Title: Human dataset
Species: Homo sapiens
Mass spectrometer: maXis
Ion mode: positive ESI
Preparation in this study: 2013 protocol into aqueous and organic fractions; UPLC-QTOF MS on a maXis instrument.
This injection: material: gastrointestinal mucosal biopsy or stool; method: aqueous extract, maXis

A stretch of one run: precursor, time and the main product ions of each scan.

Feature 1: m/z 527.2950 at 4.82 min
102.067 37
120.081 27
124.080 30
129.098 38
132.096 19
133.083 100
136.075 26
141.097 25
144.076 54
154.049 20
157.093 34
166.091 38
177.110 93
178.116 27
183.149 25
187.105 44
187.143 18
200.105 25
201.121 31
209.107 26
213.088 18
215.092 19
221.130 32
227.175 19
228.107 25
253.185 29
261.175 18
265.162 25
275.131 22
284.155 19
371.172 23
375.206 18
407.774 20
419.210 22
497.253 21
515.210 19

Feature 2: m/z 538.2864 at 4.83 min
110.063 7
120.079 13
129.101 11
130.061 8
133.085 23
144.071 7
147.109 9
152.052 7
158.091 7
166.085 14
175.087 7
177.105 7
181.092 7
187.098 8
201.078 8
206.097 14
207.102 10
209.095 7
209.140 8
215.100 8
218.092 9
221.131 8
251.117 41
252.120 7
253.103 7
256.092 7
270.829 7
279.119 11
283.128 8
285.120 7
437.213 7
446.249 19
447.247 10
535.273 14
535.781 18
538.286 100

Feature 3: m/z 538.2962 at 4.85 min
110.072 27
115.080 11
120.080 36
127.091 15
130.067 10
132.078 13
133.084 29
136.075 17
147.114 11
152.056 12
177.111 22
181.096 13
185.089 10
201.083 16
201.122 24
206.101 18
217.130 12
233.165 14
237.132 10
244.160 10
248.164 20
249.160 11
251.123 37
269.167 12
279.114 18
283.162 10
324.131 11
341.192 11
344.134 11
357.246 12
446.265 21
465.232 10
528.250 14
535.273 11
535.813 14
538.299 100

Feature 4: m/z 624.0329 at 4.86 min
393.970 4
455.986 4
475.994 5
477.991 7
540.007 17
558.016 6
622.029 100

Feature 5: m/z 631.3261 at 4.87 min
102.054 16
110.069 45
118.083 21
120.080 18
129.101 59
130.065 11
143.116 14
145.096 12
159.089 88
160.092 12
166.058 63
169.090 15
170.059 18
171.109 11
183.109 27
186.120 38
209.135 29
214.117 18
217.080 20
220.104 40
221.107 13
227.099 25
229.113 41
237.130 100
238.133 17
240.131 15
245.073 13
251.148 17
350.211 46
351.214 11
356.138 15
372.194 12
451.259 30
452.277 10
471.256 10
613.313 12

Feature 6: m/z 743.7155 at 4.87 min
120.078 17
129.100 45
130.050 15
131.078 37
132.079 18
141.100 23
145.091 19
159.076 52
173.087 28
183.108 29
183.147 14
186.122 50
201.119 36
213.121 15
230.146 18
232.138 20
244.088 24
254.146 21
258.142 43
267.175 17
300.158 16
313.145 15
314.148 15
315.126 18
341.177 29
345.220 16
355.171 21
359.181 20
412.210 27
416.253 30
426.220 17
430.225 31
543.308 27
602.324 27
659.335 100
660.337 29

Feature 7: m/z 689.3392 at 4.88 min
110.069 85
120.081 23
129.100 100
130.108 22
132.097 41
136.073 29
155.118 28
159.087 28
167.077 22
173.130 21
181.106 22
183.147 66
184.105 23
185.089 21
186.084 21
197.128 28
199.106 29
201.117 28
203.135 68
209.102 32
212.098 74
227.101 25
228.165 23
235.104 25
238.117 56
245.073 21
258.105 25
265.119 23
266.107 23
308.166 35
351.199 50
397.199 32
414.234 22
485.262 21
538.212 23
614.821 24

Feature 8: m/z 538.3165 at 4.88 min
102.065 46
104.052 27
110.072 16
120.077 65
124.078 27
129.102 21
130.087 16
133.084 100
136.072 14
146.091 21
147.110 30
155.074 16
155.098 24
155.119 21
159.091 19
177.109 59
181.062 18
184.114 14
202.089 20
203.115 17
206.095 19
213.092 14
215.102 16
217.118 16
226.110 16
226.133 15
229.121 16
230.151 17
248.154 20
251.119 48
276.157 16
282.128 16
349.202 17
350.201 14
428.245 17
446.259 49

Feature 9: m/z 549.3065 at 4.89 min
110.070 60
120.075 22
124.079 33
129.099 51
130.102 24
131.067 23
133.084 69
134.088 24
136.074 23
144.072 52
145.066 23
155.082 26
159.100 21
164.073 29
166.084 42
172.109 21
177.109 100
178.125 26
188.102 26
190.089 20
200.134 28
213.077 22
220.809 20
221.134 32
226.102 20
228.127 30
230.097 24
244.127 20
261.155 25
290.155 21
337.183 26
343.218 29
372.203 42
437.132 22
525.280 21
538.289 24

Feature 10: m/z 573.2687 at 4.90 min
110.070 43
120.081 25
129.100 42
130.099 25
131.078 36
132.100 55
136.073 20
157.134 31
159.075 45
167.080 24
173.128 19
183.108 19
187.106 29
201.117 23
203.132 34
212.100 86
213.102 22
215.099 67
226.154 20
227.106 18
229.121 18
244.167 21
254.145 36
255.141 18
280.130 25
283.137 100
290.165 27
299.170 20
309.151 18
330.122 100
340.107 19
356.136 21
385.185 22
396.217 36
403.239 21
492.243 23

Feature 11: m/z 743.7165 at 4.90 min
129.100 100
130.078 15
136.071 21
159.076 16
171.111 21
173.126 20
175.117 19
183.112 17
187.103 14
197.124 18
201.080 18
201.117 15
212.103 24
217.132 24
226.115 20
228.166 21
240.134 15
245.124 20
259.138 15
310.205 16
313.147 16
339.180 15
342.176 16
358.191 21
366.192 20
400.193 15
412.215 22
415.190 17
423.186 17
431.229 16
442.247 16
448.242 16
543.297 21
554.329 16
659.330 32
660.336 15

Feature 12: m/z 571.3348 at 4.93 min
102.067 32
110.072 21
120.082 21
124.076 19
129.105 15
131.080 17
132.102 26
133.086 100
136.075 12
141.099 16
144.078 23
146.089 16
159.079 16
163.086 11
166.089 33
171.112 10
177.113 55
178.113 14
187.112 20
188.103 19
210.117 11
212.103 13
213.090 27
221.139 15
222.137 13
226.159 16
231.044 11
233.163 12
237.119 12
240.134 12
283.146 32
330.131 22
352.165 13
375.210 17
414.187 12
461.678 11
